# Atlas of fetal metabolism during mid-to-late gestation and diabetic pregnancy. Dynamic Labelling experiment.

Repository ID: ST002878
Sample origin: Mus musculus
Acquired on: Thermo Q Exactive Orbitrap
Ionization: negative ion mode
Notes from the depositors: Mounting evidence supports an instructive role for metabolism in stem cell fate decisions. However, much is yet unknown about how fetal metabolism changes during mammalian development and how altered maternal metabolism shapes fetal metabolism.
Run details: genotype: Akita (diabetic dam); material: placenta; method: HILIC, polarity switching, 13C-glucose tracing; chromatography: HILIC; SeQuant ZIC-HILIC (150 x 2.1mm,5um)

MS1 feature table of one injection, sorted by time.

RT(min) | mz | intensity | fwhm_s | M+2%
7.34 | 135.039 | 4.3e5 | 9 | -
7.34 | 287.049 | 4.2e5 | 9 | 22
7.34 | 89.042 | 3.3e5 | 41 | -
7.34 | 156.029 | 2.8e5 | 13 | -
7.40 | 96.968 | 2.2e6 | 13 | -
7.50 | 273.037 | 6.1e6 | 13 | 2
7.56 | 96.968 | 2.6e6 | 16 | -
7.56 | 182.057 | 1.6e6 | 29 | -
7.56 | 300.048 | 1.3e6 | 23 | 2
7.56 | 112.039 | 1.0e6 | 16 | 3
7.56 | 244.058 | 3.8e5 | 29 | -
7.56 | 74.023 | 3.3e5 | 23 | -
7.61 | 287.049 | 3.5e5 | 13 | -
7.67 | 334.124 | 1.1e6 | 23 | 2
7.67 | 171.005 | 1.0e6 | 26 | -
7.72 | 274.104 | 4.1e5 | 20 | -
7.72 | 236.076 | 3.3e5 | 20 | -
7.77 | 131.081 | 2.6e6 | 17 | 2
7.77 | 558.062 | 1.2e6 | 20 | 6
7.77 | 174.087 | 1.0e6 | 17 | -
7.83 | 487.098 | 4.3e6 | 20 | 3
7.83 | 428.025 | 4.3e6 | 20 | 3
7.83 | 147.028 | 4.2e6 | 13 | 3
7.83 | 129.018 | 2.1e6 | 13 | 2
7.83 | 166.028 | 1.7e6 | 17 | -
7.83 | 172.957 | 5.3e5 | 24 | -
7.83 | 509.080 | 4.4e5 | 20 | -
7.83 | 154.946 | 4.0e5 | 24 | -
7.83 | 429.056 | 2.6e5 | 20 | -
7.89 | 323.027 | 2.6e6 | 24 | 2
7.89 | 117.018 | 1.5e6 | 14 | 6
7.89 | 193.034 | 5.1e5 | 34 | -
7.89 | 280.103 | 4.0e5 | 17 | -
7.94 | 124.006 | 3.1e6 | 14 | -
7.94 | 166.053 | 1.8e6 | 81 | -
7.94 | 175.023 | 4.3e5 | 14 | -
7.94 | 278.033 | 3.5e5 | 14 | -
7.94 | 210.027 | 3.1e5 | 20 | -
8.00 | 302.533 | 3.0e6 | 20 | -
8.00 | 628.054 | 1.0e6 | 17 | 8
